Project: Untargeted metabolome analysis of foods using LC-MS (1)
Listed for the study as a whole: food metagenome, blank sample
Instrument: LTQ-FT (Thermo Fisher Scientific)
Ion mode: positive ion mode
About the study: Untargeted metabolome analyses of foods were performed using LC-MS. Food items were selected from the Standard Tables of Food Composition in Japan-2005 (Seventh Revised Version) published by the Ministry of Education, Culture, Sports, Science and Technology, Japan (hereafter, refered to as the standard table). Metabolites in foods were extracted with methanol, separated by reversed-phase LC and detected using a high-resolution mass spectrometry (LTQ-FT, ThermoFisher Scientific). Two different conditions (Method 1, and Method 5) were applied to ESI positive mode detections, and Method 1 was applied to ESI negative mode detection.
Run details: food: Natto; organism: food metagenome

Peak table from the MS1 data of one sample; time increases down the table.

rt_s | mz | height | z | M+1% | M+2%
3600 | 975.515 | 2.7e6 | - | - | -
3610 | 811.447 | 1.3e6 | 1 | 44 | -
3622 | 813.463 | 1.2e6 | 1 | 42 | 9
3624 | 1275.604 | 8.8e5 | 1 | 70 | 22
3644 | 1421.663 | 1.6e6 | 1 | 104 | 37
3644 | 1422.165 | 1.2e6 | 2 | 141 | -
3647 | 959.520 | 1.7e6 | 1 | 46 | 13
3671 | 1275.602 | 1.3e6 | 1 | 67 | 19
3746 | 1029.527 | 9.2e5 | 1 | 51 | 13
3754 | 973.498 | 2.0e6 | 1 | 48 | 13
3771 | 271.060 | 2.7e6 | 1 | 12 | 1
3785 | 1276.103 | 2.7e6 | 2 | 135 | -
3787 | 1275.599 | 4.3e6 | 1 | 85 | 24
3787 | 955.491 | 1.3e6 | 1 | 47 | -
3789 | 813.462 | 2.5e6 | 1 | 41 | 9
3823 | 957.503 | 4.0e6 | 1 | 47 | -
3830 | 941.509 | 2.1e6 | 1 | 49 | -
3837 | 1043.543 | 1.6e6 | 1 | 52 | 15
3853 | 959.519 | 5.7e7 | 1 | 50 | 16
3896 | 957.506 | 8.3e5 | 1 | 44 | -
3907 | 430.291 | 1.5e6 | 1 | 17 | 1
3914 | 402.285 | 1.3e6 | 1 | 18 | 2
3917 | 929.513 | 2.9e6 | 1 | 47 | 14
3917 | 635.417 | 8.2e5 | - | - | -
3938 | 943.526 | 1.2e8 | 1 | 49 | 14
3938 | 797.476 | 3.2e6 | 1 | 47 | 12
3940 | 943.569 | 1.1e6 | 1 | 52 | 13
3945 | 945.494 | 1.1e6 | - | - | -
3962 | 929.516 | 1.2e6 | 1 | 50 | 16
4011 | 1135.869 | 1.5e6 | 1 | 7 | -
4013 | 1134.200 | 3.2e6 | 3 | 200 | -
4013 | 1135.533 | 3.0e6 | - | - | -
4041 | 1001.532 | 1.0e6 | 1 | 49 | 13
4055 | 913.478 | 2.3e6 | - | - | -
4059 | 781.476 | 1.1e6 | 1 | 43 | 9
4061 | 913.513 | 3.6e7 | 1 | 52 | 16
4061 | 767.458 | 4.7e6 | 1 | 41 | 9
4061 | 914.481 | 1.3e6 | 1 | 26 | 6
4062 | 635.416 | 1.8e6 | 1 | 36 | 6
4062 | 617.406 | 1.4e6 | - | - | -
